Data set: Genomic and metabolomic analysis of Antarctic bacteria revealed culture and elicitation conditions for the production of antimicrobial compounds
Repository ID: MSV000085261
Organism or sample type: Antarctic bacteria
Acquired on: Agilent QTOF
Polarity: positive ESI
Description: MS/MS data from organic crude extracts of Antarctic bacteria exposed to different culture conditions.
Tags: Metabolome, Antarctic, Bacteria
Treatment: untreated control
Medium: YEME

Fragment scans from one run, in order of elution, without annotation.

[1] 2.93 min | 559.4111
m/z          intensità
-------------------------
86.0940      100
161.0616     84

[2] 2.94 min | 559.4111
m/z          intensità
-------------------------
57.0705      37
95.0852      44
99.0407      22
110.0331     21
117.0322     48
117.0876     21
120.9624     21
129.0606     23
139.0715     35
170.0947     43
232.0677     35
313.2828     41
349.2578     23
355.2773     21
385.2226     20
401.2395     27
426.0409     39
429.3186     24
431.1440     39
490.2801     24
543.3953     29
559.4120     100

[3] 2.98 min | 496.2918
m/z          intensità
-------------------------
359.1669     7
496.2919     100

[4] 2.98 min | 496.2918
m/z          intensità
-------------------------
109.0703     11
496.2933     100

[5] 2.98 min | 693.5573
m/z          intensità
-------------------------
145.1212     1
343.2516     2
461.2851     1
640.4244     1
693.5638     100

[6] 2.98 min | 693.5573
m/z          intensità
-------------------------
87.0430      4
257.0968     1
335.0963     1
623.3735     1
654.4510     1
654.4865     1
662.4163     1
677.4240     1
693.5625     100

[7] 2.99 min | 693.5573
m/z          intensità
-------------------------
69.0698      1
97.1072      3
135.1188     2
311.3133     1
365.0860     1
382.2098     2
395.2584     3
420.2363     2
469.2917     3
484.3648     1
523.3201     1
593.3348     1
619.3831     2
623.3062     1
635.3721     1
675.3517     2
689.7319     1
693.5603     100

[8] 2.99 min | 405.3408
m/z          intensità
-------------------------
67.0537      44
81.0710      100
95.0528      35
108.0397     62
137.8997     29
149.0616     4
151.1501     34
181.0834     30
221.0730     18
231.0810     34
231.2015     20
279.1764     9
293.1911     26
293.2103     11

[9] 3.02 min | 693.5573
m/z          intensità
-------------------------
155.0670     2
237.1766     2
242.2882     1
341.3050     1
411.1724     2
447.3109     3
504.0969     1
580.3220     1
588.4131     1
608.3994     1
643.4227     1
661.4064     2
662.4183     1
677.4720     2
690.3847     1
691.1754     1
691.3844     1
693.5585     100

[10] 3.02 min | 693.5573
m/z          intensità
-------------------------
57.0321      8
87.0470      2
209.1514     3
242.2722     4
286.1940     4
309.2727     2
312.2901     1
339.0478     4
361.2509     2
367.1787     3
393.1822     2
445.1367     3
453.2106     2
505.3393     5
506.3499     3
611.0377     1
639.4819     3
647.4005     2
658.3336     2
663.4871     3
672.6850     2
693.5626     100

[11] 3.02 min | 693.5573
m/z          intensità
-------------------------
95.0835      7
107.0860     8
131.0295     5
171.1366     5
211.0924     5
227.1955     6
228.1509     5
235.0714     5
272.0816     8
311.2931     8
344.2446     8
361.1073     7
371.1320     6
383.1284     5
385.1145     7
401.1490     6
440.2621     5
505.3466     5
544.9272     8
639.4557     6
678.6024     5
693.5596     100

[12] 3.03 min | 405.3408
m/z          intensità
-------------------------
67.0528      5
73.0210      7
86.0954      8
89.0562      21
103.0357     6
109.0988     13
133.0852     15
151.9994     4
165.1663     4
167.0767     8
172.0045     10
174.1397     10
179.1714     8
191.1738     10
195.1048     18
245.2361     10
346.3004     14
347.3118     6
348.3167     4
360.3243     16
372.3175     11
405.3432     100

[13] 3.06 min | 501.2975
m/z          intensità
-------------------------
201.7672     1
237.1384     1
281.0458     1
331.1808     1
360.8376     1
486.3253     1
498.8543     1
501.3017     100

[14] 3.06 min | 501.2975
m/z          intensità
-------------------------
57.0385      1
84.0826      1
191.0540     1
202.1602     1
222.0732     1
238.1199     1
392.3065     1
443.3395     1
486.3682     1
501.3016     100

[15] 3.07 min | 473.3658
m/z          intensità
-------------------------
150.0435     100
180.0867     61
359.3018     29
389.3204     81
419.7190     42

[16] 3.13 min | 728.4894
m/z          intensità
-------------------------
89.0568      30
195.1286     12
353.2262     14
387.2497     8
394.2656     8
433.3003     13
434.2875     10
466.3270     15
594.3601     22
617.4286     21
643.4058     9
645.4576     11
661.4302     87
662.4440     26
663.4219     10
663.4772     10
673.3824     11
679.4369     39
679.4695     16
680.4419     31
723.8131     10
728.4860     100

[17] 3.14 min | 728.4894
m/z          intensità
-------------------------
89.0624      37
123.0788     20
129.0890     34
133.1098     54
137.1013     52
149.0942     25
153.0918     63
161.1234     30
171.1050     22
175.1494     31
190.1347     29
251.1637     100
252.1609     25
269.1789     33
335.2299     21
347.2136     27
353.2331     54
429.2867     19
470.1998     21
607.4003     24
617.4304     19
625.3998     18

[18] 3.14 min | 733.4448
m/z          intensità
-------------------------
243.2830     1
273.1729     3
440.0023     1
541.3409     2
689.4392     3
698.6304     1
701.4110     4
729.4747     1
733.4432     100

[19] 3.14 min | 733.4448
m/z          intensità
-------------------------
179.0936     4
237.1016     13
255.1572     4
260.0888     3
285.0444     3
303.1199     1
368.1737     6
401.1516     6
434.2586     4
441.2938     3
457.3636     3
520.3352     1
540.4402     3
563.3875     3
599.2904     2
701.3749     4
733.4410     100

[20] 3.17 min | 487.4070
m/z          intensità
-------------------------
95.0830      4
129.0557     6
133.0105     8
149.0432     89
150.0502     15
151.0469     16
175.0615     9
193.1881     6
205.0678     52
221.0635     5
362.2248     8
397.3011     7
405.2781     2
415.3041     4
431.3285     3
433.2430     4
434.2440     21
435.2677     3
487.4120     100

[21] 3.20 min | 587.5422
m/z          intensità
-------------------------
585.8326     1
587.5477     100

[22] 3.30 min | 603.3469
m/z          intensità
-------------------------
67.0510      4
219.2061     2
267.2031     2
278.2806     1
350.2598     2
368.2975     1
401.9266     1
415.4519     1
448.3356     1
529.5085     1
603.3528     100

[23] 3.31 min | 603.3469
m/z          intensità
-------------------------
85.1001      5
167.1078     3
191.1109     2
215.1192     1
219.1136     1
248.1706     1
253.1897     2
270.8512     1
276.2182     2
313.2800     3
321.2629     2
325.3102     1
351.2153     2
353.3492     3
376.2489     2
377.1492     1
396.3243     2
487.3070     1
493.4019     1
587.3059     2
601.7911     1
603.3527     100

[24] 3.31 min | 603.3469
m/z          intensità
-------------------------
81.0717      12
127.1085     13
151.1097     14
153.0530     13
167.1038     8
169.0714     9
190.0305     18
192.0188     8
233.1832     10
242.2894     7
305.2082     11
307.2279     26
313.2761     9
351.2724     7
391.3246     14
429.3355     22
434.3886     7
495.2700     11
503.4762     11
521.4537     7
586.5372     7
603.3527     100

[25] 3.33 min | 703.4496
m/z          intensità
-------------------------
703.4542     100

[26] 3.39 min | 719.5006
m/z          intensità
-------------------------
193.1200     2
435.2351     100
436.2366     37
437.2384     4
453.2442     5
454.2484     2

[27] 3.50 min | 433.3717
m/z          intensità
-------------------------
59.0580      100
85.0999      31
148.0693     58
196.0855     82
304.1366     19

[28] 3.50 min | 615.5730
m/z          intensità
-------------------------
53.0383      1
86.0952      2
277.1942     1
296.2003     1
308.2699     2
315.2797     2
323.1949     2
328.0058     3
334.3152     1
339.3151     1
376.2629     3
395.2439     1
503.4618     1
543.2929     2
543.3552     1
543.5317     1
561.3002     1
583.5095     1
587.5834     1
593.9711     2
599.3507     1
615.5777     100

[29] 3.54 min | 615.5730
m/z          intensità
-------------------------
87.0443      1
310.8062     1
323.1843     2
600.3820     2
611.9449     1
612.8606     2
612.9717     1
615.5787     100

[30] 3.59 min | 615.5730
m/z          intensità
-------------------------
87.0401      1
88.0455      3
117.0911     3
131.0716     1
137.1328     2
163.1436     1
201.1582     1
204.1275     2
245.2281     1
277.2099     1
283.2580     1
331.1824     7
332.1842     2
334.1889     2
354.3635     1
355.3705     1
376.2559     2
376.2783     2
378.0153     1
380.2838     1
475.3802     2
615.5785     100
